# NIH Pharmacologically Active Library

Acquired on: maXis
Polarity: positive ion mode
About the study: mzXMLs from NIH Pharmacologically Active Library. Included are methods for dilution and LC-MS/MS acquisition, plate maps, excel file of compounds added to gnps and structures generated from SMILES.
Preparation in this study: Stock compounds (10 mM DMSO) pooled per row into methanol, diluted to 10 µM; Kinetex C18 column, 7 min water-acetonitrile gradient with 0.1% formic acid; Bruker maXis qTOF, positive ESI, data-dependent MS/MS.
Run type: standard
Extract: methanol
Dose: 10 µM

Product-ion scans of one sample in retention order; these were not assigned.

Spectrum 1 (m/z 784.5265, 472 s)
106.064=7, 107.073=6, 122.096=100, 123.094=22, 123.117=6,
124.088=27, 383.137=6, 495.264=16, 496.267=9, 497.277=6,
551.321=7, 552.329=6, 607.388=13, 663.446=11

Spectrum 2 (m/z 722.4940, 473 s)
383.135=4, 439.204=5, 440.197=3, 495.264=13, 551.324=6,
552.328=3, 607.384=8, 608.394=3, 685.432=100, 686.434=21

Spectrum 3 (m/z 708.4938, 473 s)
179.120=25, 315.194=22, 383.138=39, 439.200=100, 495.257=36,
496.275=30, 551.324=38, 552.333=58, 607.378=43, 607.421=25,
608.390=33, 663.435=24, 687.447=27, 705.533=21

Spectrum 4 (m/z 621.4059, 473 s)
119.077=20, 135.119=22, 191.138=21, 219.162=20, 242.987=23,
391.235=21, 396.175=21, 577.355=21, 578.336=20, 579.440=20,
618.761=20, 619.399=20, 619.462=32, 621.413=100

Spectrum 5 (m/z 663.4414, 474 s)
251.047=5, 327.077=23, 328.079=6, 383.140=55, 384.144=16,
439.201=59, 440.206=31, 495.264=100, 496.268=40, 497.270=5,
551.326=42, 552.329=24, 607.388=14, 608.396=6

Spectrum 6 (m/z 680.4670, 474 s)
327.080=15, 383.137=44, 384.140=12, 439.200=86, 440.205=17,
495.263=100, 496.269=34, 497.271=8, 551.327=89, 552.328=38,
607.388=47, 608.390=22, 663.455=13, 664.451=8

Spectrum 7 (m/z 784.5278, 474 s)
107.071=9, 122.096=100, 123.095=13, 124.085=16, 383.141=3,
384.135=4, 439.198=9, 495.263=14, 496.265=10, 551.327=12,
552.331=6, 607.384=6, 608.385=6, 663.442=6

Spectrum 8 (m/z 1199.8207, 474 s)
535.326=3, 536.371=3, 537.393=100, 538.395=41, 539.331=2,
539.397=14, 539.471=3, 540.405=3, 541.264=3, 685.433=53,
686.434=29, 687.441=5, 688.444=5, 1197.754=6

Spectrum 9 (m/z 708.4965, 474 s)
341.202=24, 383.149=39, 439.207=100, 440.199=25, 495.260=54,
496.257=24, 551.327=51, 552.334=27, 607.390=55, 608.382=16,
608.410=29, 663.455=23, 705.361=17, 705.506=17

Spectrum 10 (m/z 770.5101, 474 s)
50.954=11, 108.038=9, 108.080=100, 109.078=20, 179.000=15,
208.105=10, 439.191=9, 495.272=15, 496.268=13, 607.384=11,
608.367=14, 633.382=10, 685.427=18, 767.356=9

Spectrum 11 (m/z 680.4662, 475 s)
327.077=9, 383.139=37, 384.143=8, 439.202=73, 440.206=21,
495.265=100, 496.266=35, 497.269=9, 551.324=55, 552.328=25,
607.390=43, 608.392=27, 663.449=9, 664.458=8

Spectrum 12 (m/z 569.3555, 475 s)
105.067=75, 109.100=59, 122.972=58, 163.153=58, 212.986=58,
234.234=61, 246.099=55, 285.280=58, 292.952=61, 309.210=63,
551.313=57, 567.364=66, 567.448=100, 567.491=91

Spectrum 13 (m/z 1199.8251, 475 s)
507.410=3, 535.372=4, 536.410=4, 537.290=8, 537.393=100,
538.396=38, 539.396=10, 540.417=5, 543.386=4, 551.325=5,
685.431=81, 686.444=29, 687.427=5, 1197.759=7

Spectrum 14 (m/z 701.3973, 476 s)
129.968=85, 191.173=91, 235.814=82, 287.007=76, 420.212=100,
428.272=71, 442.353=71, 503.370=71, 531.401=73, 563.224=91,
603.220=91, 686.448=96, 699.276=80, 699.453=87

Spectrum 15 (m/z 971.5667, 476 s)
304.298=62, 306.175=50, 308.189=49, 309.131=100, 313.227=54,
314.188=48, 495.253=42, 677.375=45, 685.441=58, 734.417=63,
897.499=62, 938.580=46, 939.566=60, 971.581=59

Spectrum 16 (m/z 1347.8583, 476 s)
685.434=100, 686.437=52, 687.440=16

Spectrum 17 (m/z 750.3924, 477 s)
331.145=6, 388.219=7, 431.115=7, 653.311=8, 685.427=22,
686.431=7, 686.453=8, 693.344=23, 694.350=7, 695.352=14,
709.380=100, 710.381=55, 711.380=69, 712.381=30

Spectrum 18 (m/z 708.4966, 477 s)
384.138=19, 439.202=29, 440.204=45, 493.404=17, 495.266=100,
496.274=23, 551.330=48, 552.335=29, 607.396=55, 608.381=41,
663.445=20, 687.456=19, 705.501=20, 705.665=18

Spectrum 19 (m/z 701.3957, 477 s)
133.096=46, 177.096=43, 180.942=45, 190.014=47, 226.941=44,
311.300=53, 327.084=46, 408.057=58, 425.135=48, 465.162=43,
685.408=51, 698.478=52, 699.466=100, 699.526=46

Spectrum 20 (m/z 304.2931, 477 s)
91.052=57, 92.061=62, 99.925=37, 121.096=49, 134.106=51,
199.106=61, 204.182=58, 212.238=100, 213.003=38, 213.242=55,
272.136=49, 286.215=38, 287.179=51, 302.188=60

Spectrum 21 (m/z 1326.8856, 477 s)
383.143=4, 439.206=20, 495.263=47, 496.270=19, 497.268=6,
551.326=57, 552.328=22, 553.308=5, 607.389=73, 608.394=25,
609.398=4, 663.451=100, 664.454=60, 665.457=9

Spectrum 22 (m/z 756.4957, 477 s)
94.064=71, 95.065=28, 149.052=20, 607.402=22, 647.450=20,
685.439=60, 686.430=98, 687.434=43, 696.345=25, 701.937=29,
711.368=37, 712.386=100, 712.523=21, 713.390=35

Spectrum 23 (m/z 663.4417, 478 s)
251.044=7, 327.078=37, 383.140=69, 384.143=16, 439.203=95,
440.206=27, 441.207=7, 495.265=100, 496.268=32, 497.267=7,
551.328=47, 552.330=21, 607.392=11, 608.390=8

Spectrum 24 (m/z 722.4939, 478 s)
383.139=2, 439.200=9, 440.207=3, 495.263=9, 496.270=7,
551.326=11, 552.330=3, 607.389=5, 608.392=3, 663.453=2,
685.435=100, 686.436=20

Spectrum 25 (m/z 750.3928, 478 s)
315.050=6, 419.199=5, 487.180=5, 489.191=6, 685.432=33,
686.436=15, 693.345=21, 694.361=15, 695.348=6, 696.345=7,
709.381=100, 710.383=53, 711.380=60, 712.373=18

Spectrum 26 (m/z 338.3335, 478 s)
100.074=52, 111.082=46, 111.111=46, 112.114=46, 121.099=41,
132.090=49, 135.120=40, 141.060=48, 163.148=44, 166.167=62,
181.076=43, 196.115=43, 237.106=54, 256.263=100

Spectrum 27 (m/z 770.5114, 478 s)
108.081=100, 109.077=33, 227.208=8, 313.206=7, 374.158=7,
389.226=9, 495.261=11, 607.389=8, 685.437=16, 686.436=12,
687.432=8, 727.374=10, 728.406=8, 768.491=8

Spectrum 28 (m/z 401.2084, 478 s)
147.073=65, 191.137=100, 222.024=99, 232.052=68, 238.054=73,
262.042=64, 271.030=65, 278.055=73, 278.080=98, 280.076=93,
326.154=72, 337.142=64, 352.672=88, 353.675=69

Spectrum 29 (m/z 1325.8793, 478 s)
439.197=15, 495.266=100, 496.267=35, 496.823=5, 551.327=82,
552.331=41, 553.333=11, 607.389=69, 608.390=39, 609.395=11,
663.362=5, 663.455=99, 664.455=48, 665.463=13

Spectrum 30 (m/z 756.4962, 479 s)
94.065=88, 115.073=20, 648.427=39, 685.289=19, 685.440=100,
686.443=99, 687.434=54, 692.904=22, 696.340=30, 711.380=43,
712.384=99, 713.393=28, 714.392=24, 753.492=20
